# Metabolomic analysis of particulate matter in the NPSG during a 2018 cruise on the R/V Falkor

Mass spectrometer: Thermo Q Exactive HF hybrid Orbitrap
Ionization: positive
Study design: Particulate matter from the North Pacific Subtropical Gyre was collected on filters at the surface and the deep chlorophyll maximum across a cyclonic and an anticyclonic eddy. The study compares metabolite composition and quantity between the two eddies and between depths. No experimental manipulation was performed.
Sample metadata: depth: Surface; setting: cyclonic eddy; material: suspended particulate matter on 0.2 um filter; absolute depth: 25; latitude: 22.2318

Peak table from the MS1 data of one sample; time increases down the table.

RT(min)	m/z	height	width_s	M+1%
15.91	290.269	4.1e4	90	-
15.91	285.030	4.0e4	25	-
15.91	366.212	3.7e4	8	-
15.92	277.199	4.8e4	27	-
15.92	110.105	4.0e4	6	-
15.92	226.107	3.7e4	9	-
15.92	360.238	3.6e4	40	-
15.94	437.997	3.7e4	9	-
15.96	256.264	3.7e4	6	-
15.97	94.546	2.0e5	16	-
15.97	220.118	3.6e4	14	-
15.99	98.097	3.8e4	14	-
16.00	83.015	1.3e5	349	-
16.02	106.066	3.7e4	38	-
16.03	313.164	3.8e4	11	-
16.03	422.239	3.5e4	7	-
16.05	366.212	4.6e4	65	-
16.05	335.189	3.9e4	38	-
16.05	285.133	3.9e4	5	-
16.05	287.149	3.5e4	7	-
16.08	104.908	3.6e4	38	-
16.09	95.049	7.3e4	5	-
16.09	84.081	4.9e4	54	-
16.09	173.117	4.7e4	22	-
16.09	153.127	4.2e4	155	-
16.09	279.159	4.1e4	11	-
16.09	202.108	3.8e4	46	-
16.09	122.105	3.6e4	9	-
16.11	107.050	4.2e4	20	-
16.11	138.055	3.8e4	37	-
16.11	119.069	3.8e4	54	-
16.11	112.087	3.6e4	27	-
16.12	147.113	7.9e4	39	-
16.12	266.160	4.1e4	67	-
16.12	390.249	4.0e4	13	-
16.15	352.233	4.7e4	36	-
16.18	227.212	4.0e4	82	-
16.20	95.050	7.1e4	11	-
16.20	159.017	5.2e4	122	-
16.21	182.078	2.7e5	359	-
16.21	94.546	1.9e5	11	-
16.21	420.259	4.6e4	131	-
16.21	332.170	4.6e4	71	-
16.21	185.026	3.7e4	26	-
16.23	223.097	4.2e4	160	-
16.23	297.170	4.1e4	97	-
16.23	199.181	3.9e4	4	-
16.23	216.123	3.7e4	6	-
16.23	243.207	3.6e4	38	-
16.25	271.190	3.5e4	14	-
16.26	201.039	1.2e5	320	-
16.26	183.078	4.0e4	9	-
16.32	171.149	1.7e5	671	-
16.34	115.087	9.6e4	123	-
16.35	126.091	3.7e4	24	-
16.35	223.945	3.5e4	9	-
16.35	130.098	3.5e4	39	-
16.37	241.019	1.1e5	212	-
16.37	279.159	3.8e4	6	-
16.37	294.155	3.8e4	12	-
16.37	272.149	3.7e4	27	-
16.38	173.117	3.9e4	35	-
16.40	143.107	4.0e4	14	-
16.43	251.164	3.6e4	18	-
16.44	325.201	3.6e4	28	-
16.46	350.181	3.6e4	17	-
16.47	153.102	4.1e4	13	-
16.47	139.087	3.9e4	10	-
16.47	140.015	3.9e4	7	-
16.47	313.164	3.9e4	15	-
16.49	437.997	4.2e4	142	-
16.49	232.191	3.8e4	15	-
16.49	83.086	3.5e4	10	-
16.50	231.123	3.9e4	43	-
16.54	91.030	4.6e4	38	-
16.57	220.118	4.1e4	25	-
16.57	105.954	3.8e4	35	-
16.58	226.021	8.7e4	317	-
16.58	142.123	4.2e4	195	-
16.60	394.244	4.1e4	83	-
16.63	165.064	9.2e4	11	-
16.63	245.025	4.0e4	18	-
16.66	314.002	7.6e4	279	-
16.67	94.546	2.0e5	36	-
16.67	141.014	3.8e4	39	-
16.73	165.051	1.6e5	350	-
16.73	126.103	3.8e4	5	-
16.75	356.280	3.7e4	13	-
16.75	132.965	3.6e4	21	-
16.76	95.050	7.8e4	74	-
16.83	176.122	4.2e4	34	-
16.83	179.997	4.2e4	8	-
16.84	125.020	3.5e4	14	-
16.86	247.961	3.8e4	38	-
16.87	94.546	1.9e5	11	-
16.87	182.024	1.5e5	352	-
16.89	112.062	5.4e4	34	-
16.89	315.180	4.6e4	126	-
16.90	143.030	4.2e4	39	-
16.90	228.159	4.1e4	55	-
